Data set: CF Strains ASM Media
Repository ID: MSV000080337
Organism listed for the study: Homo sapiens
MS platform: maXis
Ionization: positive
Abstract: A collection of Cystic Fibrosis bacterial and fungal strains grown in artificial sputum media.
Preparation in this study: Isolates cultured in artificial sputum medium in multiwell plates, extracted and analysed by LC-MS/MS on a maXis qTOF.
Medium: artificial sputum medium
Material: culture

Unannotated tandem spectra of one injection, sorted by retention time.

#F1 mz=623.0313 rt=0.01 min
125.9924 6
269.9425 6
289.9424 9
311.9485 6
329.9555 6
331.9506 8
351.9539 6
353.9519 8
393.9696 24
395.9752 6
413.9786 9
415.9717 14
455.9857 19
457.9818 6
475.9962 25
477.9882 40
478.9858 8
540.0053 87
541.0095 12
558.0132 36
559.0159 7
623.0334 100

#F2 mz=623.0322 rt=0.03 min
204.9729 4
248.9812 5
289.9498 6
331.9536 5
332.9587 6
336.9681 5
351.9613 7
393.9664 16
395.9525 7
413.9786 8
414.9600 5
415.9739 13
455.9835 11
456.9840 6
457.9868 6
475.9940 22
477.9899 32
540.0053 92
541.0071 7
558.0198 18
559.0185 9
623.0320 100

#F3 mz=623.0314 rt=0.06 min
186.9646 8
269.9324 8
269.9995 7
289.9399 11
290.9254 7
331.9547 10
349.9598 8
351.9691 9
353.9529 8
393.9688 15
413.9748 22
415.9703 10
433.9831 9
455.9847 19
457.9822 9
475.9925 18
477.9870 30
479.0017 8
540.0063 81
541.0096 14
558.0147 22
623.0311 100

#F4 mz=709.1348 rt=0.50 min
86.0933 7
88.1112 13
429.1497 5
471.0528 7
478.0074 7
540.0057 10
593.1144 7
622.0290 100
623.0320 16
635.0799 7

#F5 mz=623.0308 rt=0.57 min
125.9904 14
268.9233 5
269.9341 7
289.9399 6
290.9298 5
309.9495 6
329.9594 8
331.9552 16
351.9591 11
354.9423 8
393.9733 12
413.9735 14
415.9719 12
455.9915 17
457.9875 5
475.9911 22
477.9893 31
540.0060 100
541.0111 9
558.0162 25
559.0184 7
623.0314 93

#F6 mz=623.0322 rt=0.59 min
125.9889 6
164.9578 5
274.9297 5
290.9222 8
311.9405 6
331.9587 10
351.9599 7
353.9536 7
393.9669 16
395.9626 5
413.9727 7
415.9705 18
416.9561 5
455.9890 18
457.9870 6
475.9915 14
477.9887 30
540.0060 89
541.0074 10
558.0154 23
559.0129 8
623.0297 100

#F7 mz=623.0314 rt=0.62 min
125.9907 7
204.9682 7
243.9393 6
309.9486 7
329.9566 8
331.9519 8
352.9472 8
353.9499 8
393.9707 16
395.9651 8
413.9730 22
414.9665 7
415.9720 16
455.9880 18
457.9766 12
475.9940 22
477.9867 55
540.0029 100
541.0095 15
558.0169 37
559.0100 7
623.0312 96

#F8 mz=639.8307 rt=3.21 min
113.0676 56
213.1841 71
266.1502 65
274.0894 77
284.0685 88
299.1464 68
316.0261 59
410.1307 59
430.2389 56
436.2677 62
450.1828 68
468.2399 63
491.7391 57
496.7605 60
502.5496 82
542.3218 100
549.0657 59
556.1172 68
567.0843 70
578.1393 65
638.2805 57
639.8232 64

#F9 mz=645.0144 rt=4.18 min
136.0735 80
219.0138 92
255.1108 82
274.7940 54
334.9460 66
367.1784 54
414.7368 57
427.0736 57
463.7937 57
473.7878 72
479.6952 66
517.0851 64
518.0370 56
530.6779 60
547.3013 57
561.3279 53
571.0294 69
583.9610 53
584.9750 61
588.2684 68
595.7024 58
645.0115 100

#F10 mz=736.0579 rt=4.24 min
105.9620 13
115.0346 7
171.0750 10
255.1235 7
263.1426 10
300.3404 7
377.0025 6
386.8311 8
397.0279 9
524.9417 7
534.8304 7
575.9088 9
590.0875 10
620.3030 11
622.0393 7
644.0081 100
645.0092 21
646.0071 13
647.0436 12
652.8973 8
660.9680 9
699.1711 7

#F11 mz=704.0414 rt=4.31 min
250.1657 6
296.9667 6
347.0187 6
355.0187 11
373.2138 6
428.8870 7
439.2618 7
442.8229 9
476.0533 10
485.0170 7
511.9285 6
534.8071 6
567.0836 9
569.0641 8
580.0425 7
587.8053 8
626.9947 7
643.8767 9
644.0109 100
645.0124 13
646.0021 7
648.8802 8

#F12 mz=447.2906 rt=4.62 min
133.0594 13
134.0634 12
149.0146 13
151.1113 14
156.0780 13
170.9994 14
192.9247 14
202.1074 15
208.9699 13
216.1253 15
244.0719 13
267.7120 13
275.2156 19
284.1785 12
310.8870 12
336.8802 20
339.2670 23
342.9237 13
387.1239 14
407.8342 15
412.2097 16
447.2905 100
